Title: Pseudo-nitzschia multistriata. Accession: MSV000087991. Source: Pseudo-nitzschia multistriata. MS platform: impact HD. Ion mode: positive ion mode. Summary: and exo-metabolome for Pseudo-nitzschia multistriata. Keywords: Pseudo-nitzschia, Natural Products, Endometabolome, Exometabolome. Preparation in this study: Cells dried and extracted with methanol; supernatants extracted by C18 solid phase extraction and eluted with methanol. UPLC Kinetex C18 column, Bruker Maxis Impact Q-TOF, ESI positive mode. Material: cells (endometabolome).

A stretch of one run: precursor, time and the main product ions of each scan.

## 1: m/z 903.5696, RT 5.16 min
625.267, 999;
903.570, 710;
565.242, 488;
538.253, 420;
626.268, 367;
537.244, 295;
885.561, 249;
607.251, 216;
503.236, 162;
566.241, 138;
539.252, 121;
886.560, 108;
624.258, 102;
608.259, 87;
521.255, 79;
581.276, 77;
593.270, 71;
887.555, 60;
504.245, 57;
799.557, 57;
627.274, 54;
533.257, 52;
606.245, 51;
900.507, 50;
582.274, 46;
628.270, 37;
609.262, 36;
899.493, 35

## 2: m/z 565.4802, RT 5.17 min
311.245, 999;
312.248, 252;
109.068, 158;
149.108, 126;
565.485, 122;
121.068, 105;
313.259, 103;
237.202, 98;
95.050, 90;
310.295, 82;
219.192, 78;
547.476, 78;
191.121, 75;
295.099, 61;
197.109, 60;
548.494, 54;
282.261, 53;
135.091, 52;
119.053, 49;
293.113, 49;
133.072, 47;
137.068, 45;
159.091, 44;
147.090, 43;
273.169, 40;
275.244, 39;
309.305, 39;
202.113, 38

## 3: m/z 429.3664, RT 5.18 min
165.065, 999;
177.067, 212;
205.101, 181;
163.086, 179;
191.084, 174;
149.068, 171;
429.366, 107;
166.069, 103;
219.118, 95;
175.087, 75;
137.066, 68;
135.051, 58;
201.107, 47;
159.091, 45;
177.102, 39;
233.135, 38;
247.152, 33;
139.046, 32;
164.090, 30;
187.089, 29;
203.085, 28;
109.068, 28;
95.050, 28;
189.105, 26;
81.032, 25;
173.109, 24;
190.078, 24;
204.093, 23

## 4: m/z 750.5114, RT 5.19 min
750.522, 999;
184.049, 907;
567.436, 596;
146.954, 595;
568.440, 260;
691.433, 235;
545.454, 218;
493.271, 200;
495.290, 168;
692.436, 151;
497.303, 124;
546.458, 64;
569.442, 59;
311.244, 56;
86.058, 52;
309.226, 48;
437.201, 48;
496.292, 44;
124.969, 36;
164.967, 34;
547.466, 34;
494.282, 34;
95.052, 32;
109.067, 31;
693.435, 30;
237.203, 28;
498.309, 27;
135.086, 26

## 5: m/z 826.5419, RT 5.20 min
643.471, 999;
146.954, 760;
184.050, 489;
826.540, 480;
644.476, 454;
767.463, 408;
621.488, 199;
768.470, 124;
645.481, 115;
86.058, 90;
769.459, 76;
166.071, 60;
337.258, 59;
622.503, 58;
165.089, 55;
164.967, 41;
187.126, 38;
95.048, 37;
183.076, 33;
620.478, 33;
311.259, 32

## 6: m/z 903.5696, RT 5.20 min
625.267, 999;
903.566, 604;
538.254, 401;
565.236, 242;
626.266, 225;
885.570, 216;
607.257, 177;
581.277, 166;
503.245, 163;
537.245, 150;
624.255, 137;
900.503, 122;
533.254, 117;
593.277, 107;
566.249, 106;
886.563, 105;
521.248, 83;
539.260, 81;
608.269, 75;
883.552, 69;
592.269, 66;
594.282, 65;
627.286, 60;
901.538, 57;
799.552, 55;
816.543, 47;
534.253, 45;
562.269, 43

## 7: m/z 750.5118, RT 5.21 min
184.050, 999;
146.954, 882;
750.519, 876;
567.439, 718;
691.432, 359;
545.455, 312;
568.443, 292;
493.272, 261;
692.438, 172;
546.458, 156;
497.305, 106;
86.059, 92;
164.966, 90;
437.200, 90;
494.269, 88;
569.437, 73;
311.247, 60;
185.054, 48;
237.199, 41;
95.050, 40;
309.227, 39;
235.182, 37;
495.288, 37;
693.438, 36;
496.290, 35;
498.307, 32;
476.319, 29;
439.214, 25

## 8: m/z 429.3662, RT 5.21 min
165.066, 999;
205.100, 314;
149.065, 201;
177.066, 187;
191.081, 148;
179.083, 111;
187.092, 110;
177.102, 107;
163.085, 88;
135.089, 84;
219.120, 81;
178.069, 74;
135.051, 72;
137.069, 66;
233.132, 66;
429.371, 65;
123.085, 62;
201.107, 58;
95.049, 54;
123.049, 54;
161.070, 51;
220.120, 50;
139.046, 49;
166.069, 48;
159.052, 47;
303.220, 46;
187.124, 44

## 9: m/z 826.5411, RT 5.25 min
643.469, 999;
146.953, 632;
826.538, 564;
767.461, 496;
644.474, 430;
184.051, 389;
645.479, 192;
768.474, 163;
621.486, 130;
86.059, 81;
337.258, 59;
641.445, 56;
622.491, 50;
769.460, 41;
411.229, 34;
185.055, 33;
338.263, 32;
159.093, 31;
593.298, 31;
131.058, 30;
165.088, 28;
95.051, 28;
765.434, 27

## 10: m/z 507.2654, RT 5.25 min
194.982, 999;
313.261, 445;
311.243, 214;
176.969, 199;
507.258, 151;
109.067, 92;
121.069, 91;
505.245, 90;
269.026, 87;
179.043, 85;
505.302, 73;
504.378, 62;
83.046, 51;
251.114, 50;
415.202, 50;
293.117, 48;
123.012, 43

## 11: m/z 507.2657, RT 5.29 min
194.980, 999;
313.260, 622;
176.967, 299;
507.266, 289;
311.243, 181;
314.262, 129;
413.199, 81;
505.261, 78;
505.337, 53;
269.020, 51;
109.065, 50;
181.060, 47;
315.267, 47;
489.225, 46

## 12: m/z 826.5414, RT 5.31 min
643.471, 999;
146.954, 726;
826.541, 531;
767.466, 515;
644.476, 358;
184.050, 223;
621.486, 183;
768.472, 174;
86.059, 103;
645.488, 95;
622.502, 83;
823.378, 64;
165.089, 55;
513.240, 54;
465.229, 43;
166.075, 41;
93.037, 40;
769.488, 34;
439.222, 30;
181.060, 28;
124.971, 25;
644.417, 25;
824.371, 25;
465.363, 24;
765.435, 24;
337.253, 22;
435.178, 21

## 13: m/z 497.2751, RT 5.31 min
497.276, 999;
441.208, 338;
442.211, 165;
435.212, 80;
149.103, 64;
107.053, 59;
255.097, 58;
151.124, 58;
381.142, 56;
251.110, 48;
268.107, 48;
385.147, 44;
309.120, 43

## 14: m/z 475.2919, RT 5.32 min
251.030, 999;
307.096, 913;
363.163, 660;
364.165, 161;
308.099, 129;
252.033, 74;
269.034, 34;
419.234, 33;
147.087, 30;
179.040, 28;
253.036, 28;
123.010, 27;
473.328, 24;
365.170, 22;
475.286, 21

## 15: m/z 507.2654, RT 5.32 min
194.981, 999;
313.263, 442;
176.968, 423;
507.265, 382;
505.252, 169;
269.025, 155;
505.325, 101;
311.238, 98;
415.206, 90;
312.249, 87;
314.263, 80;
335.241, 77;
413.194, 73;
235.148, 69;
120.936, 64;
251.104, 62;
505.399, 59;
428.292, 55;
307.098, 54;
335.130, 54

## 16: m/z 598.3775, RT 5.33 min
124.055, 999;
122.064, 214;
363.165, 172;
125.061, 61;
101.025, 59;
121.069, 59;
237.093, 56;
308.095, 54;
595.315, 54;
327.177, 49;
137.029, 48;
295.101, 46;
295.134, 44;
163.086, 43

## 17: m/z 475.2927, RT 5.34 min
251.030, 999;
307.095, 822;
363.162, 649;
308.101, 223;
252.032, 169;
364.166, 111;
473.346, 68;
419.233, 43;
325.104, 37;
174.994, 34;
313.265, 33;
292.061, 28;
309.102, 23;
420.230, 23;
253.035, 22;
473.296, 21;
162.953, 20

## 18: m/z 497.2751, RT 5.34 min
497.276, 999;
441.209, 303;
437.197, 93;
495.259, 89;
442.219, 60;
265.083, 57;
277.131, 56;
235.040, 54;
193.065, 52;
435.185, 51;
211.072, 44

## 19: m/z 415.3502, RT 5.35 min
151.048, 999;
177.066, 256;
149.071, 150;
191.083, 133;
135.050, 91;
152.052, 73;
150.042, 62;
138.041, 56;
219.116, 50;
165.067, 50;
163.051, 48;
150.072, 42

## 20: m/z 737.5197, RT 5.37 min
737.521, 999;
495.289, 188;
483.288, 83;
194.981, 65;
184.049, 64;
496.294, 46;
311.249, 43;
299.249, 33;
237.205, 28;
547.473, 27;
198.951, 22;
484.286, 21;
735.415, 20;
181.059, 19;
267.105, 18;
261.132, 17;
312.253, 16;
251.072, 15;
163.082, 15;
569.457, 15;
309.120, 14;
107.051, 13;
481.268, 12;
84.992, 11;
109.070, 11;
135.087, 11

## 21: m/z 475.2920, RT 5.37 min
307.096, 999;
251.029, 944;
363.160, 619;
252.033, 151;
364.163, 116;
308.098, 101;
419.232, 61;
473.318, 41;
174.991, 32;
473.365, 32;
269.040, 29

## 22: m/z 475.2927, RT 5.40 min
251.029, 999;
307.095, 706;
363.162, 581;
252.034, 196;
364.165, 107;
473.335, 82;
308.104, 69;
475.295, 55;
147.088, 46;
162.952, 38;
173.052, 38;
251.105, 35;
91.018, 34;
138.071, 34;
313.263, 32

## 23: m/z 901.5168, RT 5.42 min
901.516, 999;
593.275, 124;
841.484, 88;
842.484, 49;
533.256, 44;
534.254, 37;
899.450, 30;
527.230, 29;
575.272, 29;
460.212, 29;
520.237, 28;
865.515, 26;
626.278, 26

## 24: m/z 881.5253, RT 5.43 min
593.275, 999;
592.264, 426;
863.514, 424;
533.251, 400;
594.276, 319;
881.532, 234;
864.514, 211;
534.257, 188;
865.520, 148;
591.260, 76;
135.087, 64;
535.264, 58;
861.500, 55;
879.491, 48;
560.241, 45;
217.084, 41;
590.253, 40

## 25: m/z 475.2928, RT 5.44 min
251.030, 999;
307.097, 846;
363.163, 464;
252.032, 186;
123.011, 113;
364.165, 110;
309.099, 94;
475.290, 87;
348.123, 76;
419.234, 75;
147.089, 70;
115.043, 66;
308.104, 58;
415.241, 53;
473.293, 51;
193.062, 50;
269.045, 49;
365.165, 49;
473.325, 49

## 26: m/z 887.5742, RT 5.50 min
591.259, 999;
609.270, 523;
592.261, 394;
610.272, 229;
887.572, 157;
608.261, 149;
559.230, 114;
531.237, 111;
549.250, 111;
593.265, 93;
869.562, 88;
532.240, 82;
870.564, 60;
550.244, 38;
611.274, 38;
548.240, 34;
560.230, 21

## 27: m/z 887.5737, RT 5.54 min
591.260, 999;
609.271, 443;
592.263, 357;
887.572, 191;
610.272, 164;
608.265, 123;
531.238, 119;
559.233, 108;
549.250, 86;
593.265, 86;
869.560, 75;
532.240, 54;
548.239, 49;
870.566, 48;
560.234, 37;
550.258, 34;
536.235, 29;
611.278, 20

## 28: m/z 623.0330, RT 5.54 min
540.003, 999;
623.034, 805;
477.983, 291;
558.016, 238;
393.961, 176;
413.969, 150;
455.980, 133;
331.941, 123;
475.991, 121;
415.965, 119;
351.950, 65;
125.961, 58;
329.945, 53;
371.963, 53;
289.927, 51;
290.911, 51;
332.937, 49;
541.015, 49;
285.937, 48;
559.021, 47;
416.954, 42;
457.981, 38;
478.984, 38;
493.998, 37;
545.400, 35;
267.923, 33;
269.992, 33;
291.923, 32

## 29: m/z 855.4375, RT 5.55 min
629.418, 999;
630.423, 503;
184.049, 477;
399.242, 188;
855.441, 106;
631.428, 82;
345.194, 74;
327.179, 46;
625.264, 45;
852.563, 34;
632.434, 33;
400.239, 31;
557.238, 31;
305.197, 29;
671.423, 29;
325.206, 27;
248.989, 23;
381.233, 22;
571.213, 21

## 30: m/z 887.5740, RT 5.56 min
591.260, 999;
609.270, 493;
592.263, 369;
610.274, 189;
887.575, 167;
608.263, 165;
531.237, 138;
559.232, 116;
549.247, 94;
593.267, 92;
869.563, 75;
532.239, 50;
870.565, 50;
611.278, 44;
548.240, 43;
560.238, 41;
550.250, 32;
515.240, 24

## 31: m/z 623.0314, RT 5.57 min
623.031, 999;
540.004, 921;
477.982, 306;
558.015, 296;
475.988, 212;
455.981, 211;
413.967, 168;
393.962, 154;
415.964, 132;
351.950, 97;
541.010, 96;
291.925, 55;
289.929, 51;
331.945, 48;
287.934, 47;
332.933, 42;
395.961, 39;
285.933, 38;
329.944, 34;
269.919, 34;
311.934, 33;
391.966, 32

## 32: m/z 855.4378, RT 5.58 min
629.418, 999;
630.422, 395;
399.242, 150;
184.051, 135;
631.427, 101;
345.196, 93;
855.436, 69;
571.219, 42;
625.269, 34;
327.180, 29;
121.070, 26;
325.202, 24;
400.244, 24

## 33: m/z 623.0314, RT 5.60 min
623.032, 999;
540.004, 916;
477.985, 370;
558.014, 335;
475.989, 227;
393.961, 188;
455.980, 153;
415.966, 148;
331.943, 122;
541.006, 115;
413.967, 106;
351.950, 89;
289.929, 71;
353.944, 60;
290.914, 55;
478.985, 54;
329.947, 53;
559.013, 50;
395.956, 46;
333.934, 44;
287.936, 42;
274.916, 37;
476.985, 37;
411.973, 37;
289.989, 36;
267.926, 35

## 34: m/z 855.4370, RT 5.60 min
629.418, 999;
630.424, 383;
399.244, 166;
184.051, 116;
631.422, 91;
855.435, 78;
345.195, 49;
305.195, 47;
325.200, 39;
248.988, 33;
625.264, 32;
571.210, 31;
400.246, 29;
327.181, 23;
346.193, 23;
381.233, 21

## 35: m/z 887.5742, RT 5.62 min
591.259, 999;
609.270, 496;
592.262, 381;
887.574, 174;
610.274, 172;
608.263, 155;
531.236, 141;
559.232, 114;
549.246, 89;
593.267, 88;
869.565, 83;
532.240, 52;
870.568, 47;
548.239, 38;
611.275, 36;
560.236, 34;
550.250, 33;
590.252, 26;
503.237, 21;
515.239, 21

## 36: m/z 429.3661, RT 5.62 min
165.065, 999;
205.101, 191;
177.067, 178;
163.086, 160;
149.068, 140;
191.085, 139;
166.069, 112;
429.366, 96;
219.119, 86;
137.067, 75;
175.087, 53;
164.058, 52;
192.087, 42;
201.105, 41;
233.136, 38;
135.050, 38;
159.091, 37;
177.104, 35;
178.071, 34;
187.089, 33;
206.104, 28;
109.068, 24;
189.104, 23;
247.150, 23;
173.110, 23;
173.072, 22;
303.218, 22;
179.082, 22

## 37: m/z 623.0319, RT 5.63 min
623.033, 999;
540.004, 914;
477.984, 323;
558.013, 295;
475.989, 221;
393.963, 219;
415.965, 146;
413.970, 144;
455.982, 131;
541.008, 95;
351.949, 78;
289.929, 73;
331.941, 65;
290.912, 63;
353.949, 62;
478.981, 45;
457.976, 45;
125.962, 44;
352.934, 44;
329.949, 40;
411.980, 40;
267.927, 39;
245.920, 38;
274.918, 37;
373.953, 36;
247.914, 35;
391.963, 34

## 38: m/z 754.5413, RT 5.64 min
184.050, 999;
751.536, 224;
752.540, 134;
185.053, 72;
495.288, 49;
754.545, 46;
124.969, 27;
497.301, 22

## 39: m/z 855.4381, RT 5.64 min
629.417, 999;
630.421, 540;
184.050, 160;
399.242, 136;
631.423, 106;
855.435, 78;
345.194, 65;
571.223, 55;
853.486, 48;
625.268, 45;
429.371, 44;
400.240, 35;
325.202, 35;
124.057, 34;
121.072, 31;
250.984, 30;
185.054, 28;
305.196, 23;
381.233, 22;
230.987, 21

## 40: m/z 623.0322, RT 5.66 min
540.004, 999;
623.032, 851;
477.984, 380;
558.015, 251;
393.963, 213;
475.991, 209;
455.981, 178;
413.969, 157;
541.006, 129;
415.966, 123;
331.942, 118;
289.927, 71;
290.914, 64;
329.948, 62;
269.923, 54;
478.996, 49;
351.947, 48;
353.942, 47;
395.957, 44;
125.960, 43;
457.982, 43;
371.959, 43;
373.958, 42;
247.914, 37;
204.953, 37;
311.937, 36

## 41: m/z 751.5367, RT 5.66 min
184.050, 999;
751.538, 358;
495.288, 86;
185.053, 44;
497.307, 33;
86.060, 28

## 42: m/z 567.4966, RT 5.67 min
313.261, 999;
311.244, 699;
314.267, 191;
549.495, 179;
282.266, 174;
310.299, 158;
312.252, 148;
109.069, 121;
327.328, 116;
93.034, 106;
123.087, 96;
239.217, 93;
219.191, 88;
137.105, 80;
97.066, 79;
121.067, 76;
95.048, 72;
237.200, 71;
257.230, 67;
123.049, 57;
167.116, 56;
309.318, 56;
283.266, 54;
145.072, 52;
135.094, 50;
163.084, 49;
281.284, 47;
213.135, 45

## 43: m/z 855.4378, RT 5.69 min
629.417, 999;
630.421, 463;
631.433, 204;
399.242, 132;
184.049, 103;
855.440, 84;
625.263, 69;
345.190, 44;
632.437, 44;
341.043, 40;
327.191, 39;
853.424, 32;
305.199, 31;
400.251, 30;
325.201, 23;
571.220, 22

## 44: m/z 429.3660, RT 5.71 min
165.065, 999;
177.067, 164;
191.083, 155;
205.102, 152;
163.087, 127;
149.068, 98;
166.069, 81;
164.058, 68;
429.367, 49;
137.066, 48;
187.089, 47;
219.118, 44;
233.137, 38;
175.087, 36;
201.105, 33;
206.104, 31;
135.050, 30;
261.168, 29;
109.069, 29;
173.110, 28;
178.070, 27;
159.090, 25;
247.151, 25;
177.102, 23;
192.087, 23;
275.182, 22;
121.071, 22;
203.084, 22

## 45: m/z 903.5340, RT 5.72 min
903.532, 999;
591.259, 131;
843.510, 71;
593.276, 63;
592.268, 61;
575.264, 60;
609.273, 50;
311.243, 43;
901.555, 37;
844.519, 36;
883.540, 34;
594.282, 33;
610.277, 32;
576.269, 28;
531.230, 24;
627.283, 21;
667.319, 19;
608.254, 18;
884.539, 18;
549.245, 16;
515.239, 16;
520.248, 16;
649.303, 13;
559.236, 12;
885.545, 11;
611.270, 11;
548.278, 11;
532.235, 10

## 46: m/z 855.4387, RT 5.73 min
629.416, 999;
631.435, 794;
630.421, 346;
399.240, 302;
632.439, 292;
345.193, 105;
184.048, 102;
325.202, 82;
855.430, 77;
381.229, 64;
633.442, 48;
185.053, 47;
341.044, 40;
305.200, 36;
625.269, 36;
626.270, 36;
400.245, 35;
307.219, 33;
853.488, 32;
571.215, 32;
607.257, 28;
347.210, 25;
853.437, 22;
131.056, 22;
673.450, 22;
671.433, 21

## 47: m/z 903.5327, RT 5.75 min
903.533, 999;
593.275, 112;
843.508, 81;
591.260, 57;
627.277, 53;
311.245, 50;
901.551, 48;
844.509, 48;
592.262, 45;
533.259, 36;
594.275, 36;
870.537, 30;
609.274, 30;
520.249, 29;
575.264, 22;
576.266, 20;
610.263, 19;
869.527, 17;
534.254, 16;
548.273, 15;
549.266, 15;
515.244, 14;
667.312, 14;
883.537, 13;
871.511, 11;
531.238, 11;
626.273, 11;
516.236, 10

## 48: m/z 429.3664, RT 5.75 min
165.066, 999;
177.065, 160;
166.067, 156;
205.102, 154;
163.086, 110;
164.056, 73;
137.065, 71;
191.084, 70;
149.069, 70;
187.091, 64;
191.118, 63;
121.067, 62;
219.121, 62;
175.089, 61;
429.367, 51;
290.206, 48;
203.084, 44;
189.106, 41;
135.049, 40;
303.219, 39;
175.125, 36;
233.135, 36;
159.089, 35;
188.090, 33;
135.086, 33;
401.339, 32;
189.068, 32;
169.065, 31

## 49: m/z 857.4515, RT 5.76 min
631.433, 999;
629.416, 566;
630.423, 342;
632.437, 324;
399.245, 214;
633.442, 94;
857.452, 71;
625.269, 68;
400.245, 62;
345.193, 54;
347.208, 47;
326.202, 43;
329.196, 38;
325.209, 37;
307.215, 34;
184.051, 34;
855.441, 34;
230.972, 28;
854.487, 28;
573.236, 28;
382.232, 28;
327.178, 26;
346.195, 26

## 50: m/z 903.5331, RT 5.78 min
903.534, 999;
593.273, 169;
311.243, 78;
843.515, 78;
594.285, 54;
901.548, 37;
869.534, 35;
533.256, 34;
844.511, 27;
667.316, 25;
870.528, 24;
622.025, 24;
515.243, 23;
575.268, 23;
592.272, 21;
534.258, 17;
627.307, 16;
473.231, 16;
607.284, 15;
312.254, 14;
535.270, 13;
576.269, 13;
871.538, 13;
625.277, 13;
668.311, 12;
565.226, 12;
649.305, 12

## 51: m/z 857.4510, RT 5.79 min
631.433, 999;
632.437, 527;
629.419, 504;
399.244, 243;
630.424, 230;
633.439, 112;
857.452, 99;
325.202, 80;
347.210, 64;
307.216, 60;
573.230, 58;
230.975, 50;
348.210, 49;
625.266, 45;
855.440, 45;
345.195, 35;
359.251, 32;
184.050, 31;
571.221, 30;
381.230, 29;
323.033, 25;
607.244, 24;
400.241, 23;
527.294, 23;
626.265, 23;
330.198, 22;
111.047, 20
